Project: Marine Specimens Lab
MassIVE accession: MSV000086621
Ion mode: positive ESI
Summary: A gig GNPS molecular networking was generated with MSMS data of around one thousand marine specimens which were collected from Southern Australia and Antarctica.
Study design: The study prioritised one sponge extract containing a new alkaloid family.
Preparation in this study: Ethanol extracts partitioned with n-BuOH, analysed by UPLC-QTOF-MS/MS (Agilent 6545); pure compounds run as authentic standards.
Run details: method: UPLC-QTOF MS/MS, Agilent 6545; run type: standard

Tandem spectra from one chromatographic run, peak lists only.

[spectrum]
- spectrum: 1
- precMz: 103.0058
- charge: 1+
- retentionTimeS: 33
"MZ","abundance"
"103.0043","100"

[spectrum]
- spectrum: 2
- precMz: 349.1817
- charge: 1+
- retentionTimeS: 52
"MZ","abundance"
"126.0279","36"
"129.0373","21"
"131.0278","63"
"145.8847","30"
"176.9805","63"
"177.9010","37"
"180.8689","67"
"193.0728","11"
"257.9964","45"
"349.1832","100"

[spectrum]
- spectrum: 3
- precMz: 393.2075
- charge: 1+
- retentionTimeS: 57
"MZ","abundance"
"127.0759","3"
"143.0609","6"
"236.9960","3"
"237.9441","6"
"261.9477","6"
"268.0237","6"
"281.0765","7"
"309.1400","3"
"332.1827","10"
"393.2108","100"

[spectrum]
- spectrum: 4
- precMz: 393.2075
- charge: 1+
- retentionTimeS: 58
"MZ","abundance"
"125.0799","68"
"130.1454","37"
"133.1380","23"
"176.0884","93"
"201.0219","100"
"212.1522","26"
"213.9144","40"
"225.0237","95"
"252.1622","43"
"316.0192","50"

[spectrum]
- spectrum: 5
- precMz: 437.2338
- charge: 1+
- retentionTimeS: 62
"MZ","abundance"
"119.1015","1"
"173.0640","1"
"175.0539","7"
"176.9878","5"
"181.9465","2"
"185.0747","5"
"276.1531","2"
"291.9715","4"
"393.2108","3"
"437.2351","100"

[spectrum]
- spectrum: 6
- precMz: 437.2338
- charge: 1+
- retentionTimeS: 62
"MZ","abundance"
"138.0706","10"
"142.0399","14"
"198.0014","5"
"198.0411","14"
"226.9513","5"
"230.1048","13"
"256.1576","15"
"261.0505","5"
"393.2174","19"
"437.2350","100"

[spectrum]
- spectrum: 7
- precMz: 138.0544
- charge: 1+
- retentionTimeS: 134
"MZ","abundance"
"106.0629","51"
"120.9594","47"
"138.0510","100"

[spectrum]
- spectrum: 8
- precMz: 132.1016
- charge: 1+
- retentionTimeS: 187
"MZ","abundance"
"100.9344","100"

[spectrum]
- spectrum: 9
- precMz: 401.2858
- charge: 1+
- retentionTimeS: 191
"MZ","abundance"
"133.0464","17"
"151.1359","5"
"196.0429","16"
"198.0380","14"
"227.0485","4"
"228.7793","6"
"235.1938","7"
"401.2902","100"

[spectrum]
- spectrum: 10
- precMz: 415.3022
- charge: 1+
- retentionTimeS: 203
"MZ","abundance"
"126.0939","9"
"131.0101","10"
"335.1690","5"
"415.3040","100"

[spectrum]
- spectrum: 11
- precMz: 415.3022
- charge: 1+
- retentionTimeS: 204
"MZ","abundance"
"109.1009","6"
"218.0217","4"
"272.1694","11"
"415.3012","100"

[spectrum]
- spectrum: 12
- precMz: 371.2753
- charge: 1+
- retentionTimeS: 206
"MZ","abundance"
"120.0032","20"
"195.1107","100"
"371.2701","34"

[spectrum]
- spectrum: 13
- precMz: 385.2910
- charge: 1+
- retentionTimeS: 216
"MZ","abundance"
"133.0592","43"
"153.0705","32"
"178.0309","18"
"217.1903","27"
"254.1534","30"
"260.8362","13"
"262.0889","10"
"288.2086","22"
"341.2100","18"
"385.2919","100"

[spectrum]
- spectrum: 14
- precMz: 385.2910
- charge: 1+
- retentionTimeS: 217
"MZ","abundance"
"145.1056","50"
"159.1155","100"
"173.1351","27"
"185.0322","32"
"195.0384","41"
"231.0600","12"
"244.1769","44"
"255.1625","44"
"257.1104","19"
"383.1627","5"

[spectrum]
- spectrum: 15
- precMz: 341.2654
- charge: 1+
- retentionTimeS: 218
"MZ","abundance"
"106.0855","100"
"109.1004","40"
"143.0845","51"
"159.1118","84"
"163.1163","74"
"173.1263","29"
"207.1553","32"
"217.1174","28"
"262.1364","73"
"326.3069","56"

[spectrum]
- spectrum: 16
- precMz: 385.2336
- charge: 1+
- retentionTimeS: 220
"MZ","abundance"
"102.0066","29"
"105.0183","37"
"119.0359","44"
"120.0349","77"
"121.9835","66"
"131.0349","100"
"162.0111","59"
"174.0866","26"
"175.0070","45"
"261.0759","36"

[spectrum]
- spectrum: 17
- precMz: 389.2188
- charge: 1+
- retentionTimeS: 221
"MZ","abundance"
"105.0226","45"
"112.0606","78"
"121.0550","69"
"138.0101","66"
"160.0551","74"
"161.0775","95"
"174.9687","91"
"209.9391","55"
"252.0647","100"
"307.1451","50"

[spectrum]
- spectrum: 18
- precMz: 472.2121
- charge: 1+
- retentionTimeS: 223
"MZ","abundance"
"109.0526","45"
"129.0152","66"
"129.9403","54"
"131.0337","52"
"133.0491","46"
"134.0482","93"
"159.0310","89"
"159.0633","84"
"354.0526","72"
"413.2543","100"

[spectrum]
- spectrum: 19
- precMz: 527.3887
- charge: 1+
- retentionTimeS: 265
"MZ","abundance"
"154.0805","3"
"226.2107","2"
"233.9598","4"
"243.1195","1"
"349.2137","5"
"359.9780","2"
"369.9999","4"
"527.3909","100"
